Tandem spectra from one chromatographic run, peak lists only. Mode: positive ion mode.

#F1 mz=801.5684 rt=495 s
above 50% of base peak: 421.2528
15-50%: 422.2619, 403.2823, 423.2649
4-15%: 404.2802, 423.2240, 423.2496, 405.3279, 404.3190, 421.1613, 422.3466, 452.2589, 282.9091, 407.2224, 423.1774, 447.2067, 403.3173, 491.2137, 240.0079, 123.1227, 385.2890, 424.2739

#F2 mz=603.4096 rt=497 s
above 50% of base peak: 335.2231, 543.3739, 601.3528, 490.2322, 544.3745
15-50%: 291.1209, 293.0747, 207.1025, 521.3988, 291.1590, 542.3455, 492.2778, 581.2953, 294.9277, 228.1369, 247.1328, 257.0741, 346.2225, 220.9309, 292.2337, 290.1823, 294.1626

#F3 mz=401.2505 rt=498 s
above 50% of base peak: 335.2134, 293.1356, 401.2461, 319.9184, 123.0450, 129.0803, 223.0984
15-50%: 274.1066, 171.0747, 153.0558, 169.0891, 253.0813, 215.0069, 183.1081, 315.2332, 323.0123, 335.2886, 373.2492, 389.1337, 399.3170, 138.0988, 335.0992

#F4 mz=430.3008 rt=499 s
above 50% of base peak: 318.1689
15-50%: 177.0671, 291.1460, 327.1827, 164.9202, 242.9333, 169.0554, 334.2950, 122.8576, 255.2107, 165.0710, 211.1029, 246.0952, 322.2585, 384.2694, 125.0224, 182.0837, 234.0966, 374.2348, 353.6538, 369.1966, 415.2711

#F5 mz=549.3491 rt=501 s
above 50% of base peak: 377.1931, 378.1909, 322.1586, 277.1594, 437.2172, 438.2175, 490.3152, 258.1537
15-50%: 235.1331, 489.3140, 235.1575, 310.7584, 165.0941, 547.3809, 432.2446, 323.1677, 232.1124, 242.1553, 336.1835, 379.2253, 231.0553, 230.1214

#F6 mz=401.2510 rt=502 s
above 50% of base peak: 401.2481
15-50%: 299.2284, 123.1184, 239.0956, 316.6768, 288.1616, 185.0823, 249.1046, 219.1034, 381.2398, 327.2653, 341.2070, 298.2076, 123.0407, 132.0116, 189.1305, 193.0123, 207.1510, 346.2223, 218.1676, 321.2800, 109.1008

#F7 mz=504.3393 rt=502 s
above 50% of base peak: 444.3089, 236.1267
15-50%: 392.2007, 502.3100, 332.1862, 445.3151, 254.1382, 252.1221, 442.2949, 208.1316, 417.3297, 218.1182
4-15%: 190.1285, 443.3670, 181.1190, 392.2497, 333.1834, 121.0662, 435.2141, 247.0858, 330.1609, 139.0713

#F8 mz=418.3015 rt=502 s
above 50% of base peak: 416.2733, 306.1701, 171.0654, 305.1524, 98.9862, 241.0599, 176.0541, 131.0871, 149.0289, 166.1004, 281.2104
15-50%: 175.0704, 361.2281, 258.8545, 307.1688, 222.0920, 338.1705, 403.1725, 219.0563, 266.0867, 283.1730, 140.0117

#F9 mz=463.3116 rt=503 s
above 50% of base peak: 351.1733, 461.3615, 435.2153, 136.9323
15-50%: 461.2618, 444.3495, 352.1865, 207.0766, 209.0172, 373.3342, 443.2768, 405.3234, 197.0173, 417.2165, 275.1270, 155.0108, 219.1741, 294.3135, 412.8773, 454.2188, 461.3259, 295.1942

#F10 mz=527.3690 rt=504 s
above 50% of base peak: 225.0769, 179.0704
15-50%: 207.0673, 151.0773, 264.1215, 197.0800, 524.3353, 123.0409
4-15%: 525.8190, 161.0612, 268.1397, 59.9902, 226.0783, 258.2820, 135.0800, 318.2555, 443.3846, 156.1133, 351.2218, 162.0600, 222.9950, 317.1593

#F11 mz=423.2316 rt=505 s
above 50% of base peak: 331.2168, 155.0074, 194.1195, 313.2022, 421.2207, 333.2317
15-50%: 148.9850, 313.1210, 332.2297, 323.2279, 331.2530, 323.2637, 121.1038, 123.1204, 207.1388, 215.2119, 236.0988, 142.9474, 98.9902, 124.9402, 211.1205, 403.2973

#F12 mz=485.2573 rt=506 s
above 50% of base peak: 482.5279
15-50%: 483.2426, 71.0111, 419.2742, 483.5291, 220.0576, 347.1495, 482.3662, 243.1632, 104.1058, 312.1532, 313.1447, 238.1284, 163.1158, 210.1644, 211.1205, 371.3341, 396.7491, 404.2411, 430.3546, 444.0429, 347.6522

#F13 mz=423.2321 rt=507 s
above 50% of base peak: 313.2074
15-50%: 331.2170, 220.9371, 194.1142, 148.1335, 155.0096, 176.1072, 124.9387, 242.2949, 374.3546, 166.1289, 112.9977, 292.1227, 181.1585, 148.1098, 332.2302, 348.1810, 421.2182, 273.0176, 311.2640, 337.2128, 204.1037

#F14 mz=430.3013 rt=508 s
above 50% of base peak: 318.1691, 319.1721
15-50%: 371.2164, 428.3508, 247.1175, 171.8414, 190.0982, 185.0772, 212.0614, 255.0075, 325.3244, 196.0773, 252.9807, 254.0327, 356.2077, 349.2254, 297.8680, 383.2444, 296.0811, 365.2039, 409.2343, 134.9828

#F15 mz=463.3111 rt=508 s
above 50% of base peak: 351.1797, 461.3101, 347.1790, 461.3629
15-50%: 140.9921, 191.1012, 193.0568, 260.1117, 179.0831, 232.1368, 305.1390, 391.2144, 352.1802, 404.3330, 453.2415, 164.1238, 169.1206, 221.0998, 115.0721, 348.2219, 351.2301, 123.1226

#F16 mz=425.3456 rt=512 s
above 50% of base peak: 423.2224, 176.1042
15-50%: 222.1081, 121.1021, 194.1226, 331.2108, 123.1164, 139.1112, 219.1064, 251.1258, 111.1099, 161.1337, 191.0844, 223.0944, 180.1097, 149.1014, 293.1325, 213.1377, 109.1010, 165.1656, 166.1200, 314.3331

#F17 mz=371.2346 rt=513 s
above 50% of base peak: 221.8844, 269.1145, 157.1043, 193.0580, 121.1108, 302.2251, 139.0008, 239.0951, 241.0661, 214.0801, 175.0888, 148.1138, 217.1985, 359.2259, 112.0454, 181.0539, 189.1606, 222.0801, 269.3105, 202.0693, 209.0546, 115.0975

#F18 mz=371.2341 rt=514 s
above 50% of base peak: 109.1010, 195.1141, 131.0872, 124.9913, 128.9901, 136.1205, 107.0876, 165.0225, 205.0483, 325.3458, 149.9241, 171.0349, 187.1488, 311.1937, 163.1447, 197.1175, 212.0765, 292.1318, 211.0567, 235.0874, 237.2038, 243.0544

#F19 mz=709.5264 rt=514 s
above 50% of base peak: 377.2432
15-50%: 378.2445
4-15%: 155.0130, 283.1120, 379.2565, 305.1562, 375.2458, 525.2301, 707.5046, 707.4009, 706.5069, 357.2427, 381.2955, 671.5592, 98.9878, 235.1454, 649.3867, 51.9016, 315.1772, 234.1332, 241.1467, 325.1234

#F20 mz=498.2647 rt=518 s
above 50% of base peak: 496.2834, 361.1595, 417.2043, 226.9511, 341.1779, 123.1223
15-50%: 241.0319, 349.1376, 496.5451, 158.9707, 341.2186, 139.0172, 278.1381, 219.0061, 188.9224, 281.1134, 496.5800, 157.0967, 326.1642, 331.1691, 155.1099, 274.0737

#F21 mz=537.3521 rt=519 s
above 50% of base peak: 535.3267, 424.2044
15-50%: 204.1383, 236.1266, 363.1731, 189.9908, 257.2301, 165.0963, 195.0637, 477.3221, 481.2831, 131.0893, 104.1076, 296.1552, 264.1259, 423.1956, 109.1041, 233.0833, 202.1230, 375.3131, 418.3506, 250.1516

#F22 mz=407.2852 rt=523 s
above 50% of base peak: 295.1523
15-50%: 183.0275, 251.1211, 178.0536, 193.0815, 259.1717, 159.1064, 185.1311, 353.2883, 387.2182, 186.2132, 112.9986, 345.2455, 349.1728, 349.2100, 169.1022, 325.2091, 349.2547, 283.2032, 135.0821, 236.0861, 183.1114

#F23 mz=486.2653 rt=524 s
above 50% of base peak: 347.1421, 313.1458
15-50%: 220.0631, 349.6686, 483.5357, 266.1169, 349.1550, 267.1303, 405.2379, 321.0502, 228.0583, 170.9971, 331.1605, 317.1732, 348.1438, 483.2583, 335.2656, 163.1208, 445.3036, 141.0051, 358.1749, 231.0766

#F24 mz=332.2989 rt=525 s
above 50% of base peak: 117.0682, 240.2666, 91.0605, 135.1157
15-50%: 273.1457, 106.0725, 105.0664, 119.0882, 203.1092, 275.1163, 123.0805, 193.0816, 224.1345, 269.2715, 275.1658, 276.9051, 185.7925, 316.2699, 149.1331, 131.0849, 332.2966, 239.8811

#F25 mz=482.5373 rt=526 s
above 50% of base peak: 220.0562, 464.5159, 335.1856, 465.5174, 254.2828, 275.0866, 109.0988, 223.1048, 479.2659, 480.4764, 191.0405, 110.0676, 187.1405, 121.1004, 149.9923, 200.0433, 269.3140, 425.1689, 195.0612, 239.0865, 133.0634, 220.1714

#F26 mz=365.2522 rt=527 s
above 50% of base peak: 52.0623, 147.0815, 237.0781, 235.0965, 251.1540, 98.0987, 196.0576, 121.0247, 291.0408, 307.1306, 191.0597, 181.1209, 256.2616, 151.1181, 363.2246, 125.0602, 179.0741, 207.0997, 162.9986, 174.8731, 221.8490, 109.1009

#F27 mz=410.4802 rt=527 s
above 50% of base peak: 135.0808, 149.0942, 320.2537, 355.2614, 135.1145, 269.1856, 124.0828, 215.2674, 187.1066, 209.0519, 247.0860, 176.0780, 205.1224, 213.1610, 242.2913, 135.0058, 145.0969, 173.0976, 201.1285, 174.1028, 194.1062, 229.9493

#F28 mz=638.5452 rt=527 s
above 50% of base peak: 635.3799, 636.3802
15-50%: 575.3537, 297.2028, 269.1067, 195.1763, 211.0979, 251.0883, 576.3651, 233.0799, 271.1134, 333.1824, 325.1622, 270.1148, 257.2656, 185.1348, 226.9501, 636.4523, 409.2661, 144.0917, 255.2870, 279.1186

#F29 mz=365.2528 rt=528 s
above 50% of base peak: 112.0456, 303.1605, 248.1980, 239.0959, 179.0697, 301.1747, 123.1159, 180.0084, 259.1111, 275.1561, 309.2097, 125.0603, 174.1029, 339.1856, 107.0897, 231.1038, 305.1599, 109.1000, 215.1388, 133.0704, 137.0929, 149.0202

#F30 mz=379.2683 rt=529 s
above 50% of base peak: 155.0129, 98.9854
15-50%: 377.2675, 223.1376, 135.1193, 149.1196, 149.0627, 153.0449, 187.0263, 148.1238, 194.0619, 267.1237, 111.0492, 211.1146, 237.1457, 156.0237, 166.0263, 217.1695, 235.2095, 159.1141, 331.2817, 125.0981

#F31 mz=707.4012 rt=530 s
above 50% of base peak: 707.3918, 364.1778
15-50%: 705.4717, 346.1639, 704.4380, 375.3165, 185.1233, 166.0955, 382.2201, 137.0998, 151.1205, 328.3539, 207.0997, 568.8436, 321.1342, 323.2884, 347.1682, 267.1104, 279.1552, 423.3161, 649.4733, 97.0705

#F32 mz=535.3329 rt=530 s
above 50% of base peak: 535.3298, 495.2634, 294.1423
15-50%: 211.0613, 104.1098, 496.2666, 475.3032, 423.1933, 533.3587, 476.3134, 269.1364, 532.8659, 298.1873, 478.3195, 267.1194, 439.2200, 51.0022, 141.0500, 135.1215, 204.1374, 473.4697, 282.3132

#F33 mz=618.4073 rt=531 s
above 50% of base peak: 618.4044, 294.1311, 211.0971, 549.3398, 293.1770, 280.1670, 615.5337, 335.2124, 517.3927, 417.2853
15-50%: 615.4630, 616.4476, 419.2717, 232.1153, 502.4702, 579.5262, 266.1439, 167.0690, 336.2255, 480.2757, 139.0315, 550.3398

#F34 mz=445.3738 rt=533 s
above 50% of base peak: 337.1545, 443.3554, 429.2555, 333.2833, 280.1306
15-50%: 379.2869, 193.0800, 165.0015, 192.0757, 431.2301, 443.2379, 377.2701, 429.3310, 106.9514, 107.0477, 212.1012, 279.1254, 296.7482, 180.1440, 221.1553, 133.0837, 225.0763

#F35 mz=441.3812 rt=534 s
above 50% of base peak: 109.0644, 181.0496, 109.1034, 135.0425, 439.3391, 149.1326, 235.1735, 191.1830, 233.1872, 287.2320, 153.0527
15-50%: 236.1804, 189.1668, 98.1103, 235.0500, 229.2008, 269.2675, 121.1091, 123.0824, 137.1041, 161.0904, 184.0787

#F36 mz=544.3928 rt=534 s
above 50% of base peak: 225.0751, 207.0656
15-50%: 489.3140, 482.3931, 432.2318, 434.2514, 263.1286, 133.0690, 197.0805, 101.0716, 431.2504, 185.0831, 370.2600
4-15%: 281.1380, 227.0835, 179.0715, 437.2084, 131.0914, 139.0804, 189.0513, 258.1295, 490.3123

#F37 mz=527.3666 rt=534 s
above 50% of base peak: 225.0750
15-50%: 161.0588, 207.0686, 151.0752, 264.1210, 179.0685, 197.0811, 209.0801, 167.0729, 137.0565, 185.0791, 524.5884, 226.0785
4-15%: 123.0857, 242.1174, 281.1400, 525.8444, 195.1580, 101.0236, 224.8914, 98.9836, 111.1138

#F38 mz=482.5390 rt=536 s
above 50% of base peak: 254.2843, 464.5182
15-50%: 195.1027, 480.3512, 282.3122, 224.1006, 286.3017, 255.2893, 465.5289, 258.2787, 139.0577, 159.0718, 386.1925, 175.0789, 187.1492, 275.2194, 252.1145, 335.1444, 139.1140, 283.3231
4-15%: 167.1878, 221.0855

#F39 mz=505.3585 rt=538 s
above 50% of base peak: 503.3277, 393.2278, 503.3943, 503.2831
15-50%: 391.2108, 394.2236, 104.1141, 279.0836, 220.1100, 275.1732, 255.1352, 223.1024, 281.0832, 281.1481, 133.1051, 291.1299, 322.7885, 364.2771, 139.0788, 211.1382, 247.1649, 325.2066

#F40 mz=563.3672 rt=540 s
above 50% of base peak: 561.3104, 503.3365, 560.3876, 451.2422, 391.2197, 133.0866, 561.3997, 158.9612, 147.0866
15-50%: 391.2121, 279.1723, 347.3018, 123.0764, 144.0753, 448.2559, 541.3632, 561.4497, 183.1169, 241.2028, 288.9177, 343.2301, 383.9075

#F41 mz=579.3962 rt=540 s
above 50% of base peak: 577.3682, 576.8887, 467.2588
15-50%: 209.1156, 238.1046, 112.0984, 465.2516, 454.3440, 336.1505, 421.2432, 98.9880, 272.1308, 367.2953, 496.3999, 367.3373, 121.0687, 208.0234, 235.1427, 257.1832, 309.1611, 98.0496, 107.0878

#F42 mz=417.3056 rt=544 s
above 50% of base peak: 155.0134, 215.1095, 385.2740, 359.2565, 181.0807, 275.1757, 163.1156, 251.1256, 212.1684, 331.2924, 327.1107, 268.2112, 137.0928, 180.1419, 201.1511, 333.1607
15-50%: 131.0029, 135.1169, 165.0889, 344.1629, 117.0725, 143.0829

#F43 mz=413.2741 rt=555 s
above 50% of base peak: 203.1061, 189.0158, 189.0922, 285.1722, 137.1484, 95.0908, 241.1585, 301.1407, 279.2177
15-50%: 151.1481, 177.1355, 242.1857, 149.1254, 152.1520, 229.1248, 80.0817, 110.1050, 123.1156, 244.1378, 397.3426, 109.1007, 111.1139

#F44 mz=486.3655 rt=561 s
above 50% of base peak: 374.2301
15-50%: 375.2346, 483.5342, 262.1068
4-15%: 484.5340, 263.1062

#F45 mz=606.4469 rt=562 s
above 50% of base peak: 322.1653, 434.2904, 276.1591
15-50%: 258.1501, 336.1771, 235.1339, 435.2890, 217.1214, 277.1676, 494.3045, 259.1544, 364.1766, 323.1716
4-15%: 176.1150, 382.1833, 304.1569, 436.2975, 189.1326, 604.4583, 604.3955, 176.0780, 448.3055

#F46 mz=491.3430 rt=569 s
above 50% of base peak: 491.3413, 489.3862
15-50%: 431.2664, 377.2302, 379.2151, 489.3430, 123.0387, 154.1178, 260.2368, 489.3117, 473.4786, 200.9509, 263.1280, 287.1764, 302.1841, 326.1758, 331.2709, 123.1204, 267.1270, 489.2753, 201.0468, 381.2676

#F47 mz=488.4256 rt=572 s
above 50% of base peak: 485.3890, 375.2095, 294.1764, 389.2012, 486.3791, 423.2217, 486.3258, 486.3897, 219.0712, 292.2917, 421.3365, 193.0899, 472.4482, 267.0813, 332.2531, 158.9659, 205.1566, 262.1538, 265.2370, 376.2127, 428.2442, 429.3529

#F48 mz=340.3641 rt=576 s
above 50% of base peak: 107.0874, 338.3385, 135.1190, 210.1205, 324.3228, 136.1435, 313.2081, 139.1158, 157.1469
15-50%: 114.0897, 145.0391, 240.2292, 170.1882, 175.1506, 238.1607, 225.1424, 281.0667, 299.9111, 136.1179, 238.1147, 270.3205, 303.3019

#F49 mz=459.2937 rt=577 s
above 50% of base peak: 143.9910, 192.0150, 459.2920, 285.1485, 219.0381, 213.0762, 242.2568, 280.3061, 291.2300, 302.1310, 355.3053, 404.2314, 255.1241, 456.2814, 116.9688, 146.8639, 401.2946, 401.2597, 122.1171, 369.2032, 399.3563, 125.1311

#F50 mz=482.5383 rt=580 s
above 50% of base peak: 480.5113
15-50%: 254.2844, 464.5186
4-15%: 449.2420, 258.2816, 167.0376, 255.2845, 256.2638, 123.1203, 479.5309, 450.2452, 228.2352, 152.1548, 291.1529, 147.1178, 242.2821, 387.7615, 240.2707, 266.2851, 230.2524, 259.2968, 469.3774

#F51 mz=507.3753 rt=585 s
above 50% of base peak: 505.3417, 282.3196, 492.5540, 504.3292
15-50%: 395.2435, 393.2214, 254.2853, 441.3019, 504.4008, 417.3350, 177.0925, 283.3259, 228.8707, 321.1277, 222.1669, 197.1353, 302.1673, 111.1207, 136.1162, 158.9664, 268.2988, 292.2277

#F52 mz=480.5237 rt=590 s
above 50% of base peak: 156.9635, 254.2843, 449.2406, 258.2753, 256.2627, 478.5345, 465.5193, 226.2513, 464.5180, 282.3150
15-50%: 478.3181, 450.2404, 240.2650, 353.3693, 360.0829, 169.9885, 196.9978, 257.2667, 305.2534, 207.0623, 52.0307, 165.0556

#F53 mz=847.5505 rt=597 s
above 50% of base peak: 466.5349, 847.5460, 368.3873
15-50%: 339.2149, 369.3976, 845.4727, 226.9525, 259.1495, 421.3203, 433.2508, 409.2382, 369.1613, 488.8763, 349.0877, 325.0982, 817.0577, 257.1381, 496.5367, 502.3724, 362.9366, 314.1923, 346.0414

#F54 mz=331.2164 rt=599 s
above 50% of base peak: 153.0571, 121.9680, 99.0809, 277.1602, 157.0820, 191.8666, 329.2705, 164.9202, 146.9391, 201.0410, 119.0882, 186.1399, 132.0986, 329.2049
15-50%: 164.1543

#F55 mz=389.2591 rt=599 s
above 50% of base peak: 226.1773, 331.1948, 387.2307, 386.7979, 178.9836, 111.0827, 285.1359, 333.6622, 285.1090, 359.2674, 184.8869, 203.1007, 333.2043, 221.0789, 332.1951, 139.0315, 217.1078, 191.0680, 261.1396
15-50%: 287.1473, 317.1802, 216.9759

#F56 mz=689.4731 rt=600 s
above 50% of base peak: 687.4750, 686.4744
15-50%: 309.1311, 226.9502, 687.5317, 115.1147, 144.0894, 481.2579, 221.0346, 215.0923, 549.3845, 111.1121, 505.4012, 685.4392, 288.1247, 393.1848, 482.2635, 676.4937, 686.5684, 351.1842, 387.2913, 562.4250

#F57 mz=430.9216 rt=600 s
above 50% of base peak: 158.9628
15-50%: 429.3120, 429.2890, 429.2606, 370.0691, 111.0533, 90.9786, 142.0919, 303.1603, 357.2336, 266.1324, 177.0883, 155.0060, 195.0918, 149.0237, 263.1569, 361.2662, 207.1054, 274.1796, 290.2197, 305.2083, 311.2814

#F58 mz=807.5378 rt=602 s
above 50% of base peak: 805.4984
15-50%: 466.5326, 469.3324, 374.1523, 254.1532, 226.9480, 360.1438, 803.5500, 320.1400, 478.3283, 214.1387, 352.1137, 433.2591, 442.3457, 803.5887, 365.1771, 439.1785
4-15%: 467.2013, 803.4949, 383.8407, 468.5312, 195.1420

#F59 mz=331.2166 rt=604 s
above 50% of base peak: 121.1057, 192.1074, 203.1036, 329.1838, 273.1161, 248.1289, 212.1482, 115.0933, 117.9636, 179.1096, 245.1159, 110.0844, 137.0975, 124.0806, 119.0839
15-50%: 289.0410, 292.1556, 219.0624, 263.1279, 223.0869
4-15%: 197.9111

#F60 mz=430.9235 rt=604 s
above 50% of base peak: 158.9655, 226.9505
15-50%: 429.2483, 429.3239, 135.8582
4-15%: 428.2569, 219.8880, 428.3142, 329.1947, 262.1537, 317.1378, 317.2086, 318.2019, 95.0826, 305.1667, 135.0059, 173.0854, 117.0532, 226.9832, 373.3169, 207.1369, 221.1115

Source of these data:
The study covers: Acropora, Porites
MS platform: maXis
Extract: 70% methanol
Setting: Flint island
Transect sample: A
Material: coral or algae tissue disc
Method: maXis qTOF positive mode
Study: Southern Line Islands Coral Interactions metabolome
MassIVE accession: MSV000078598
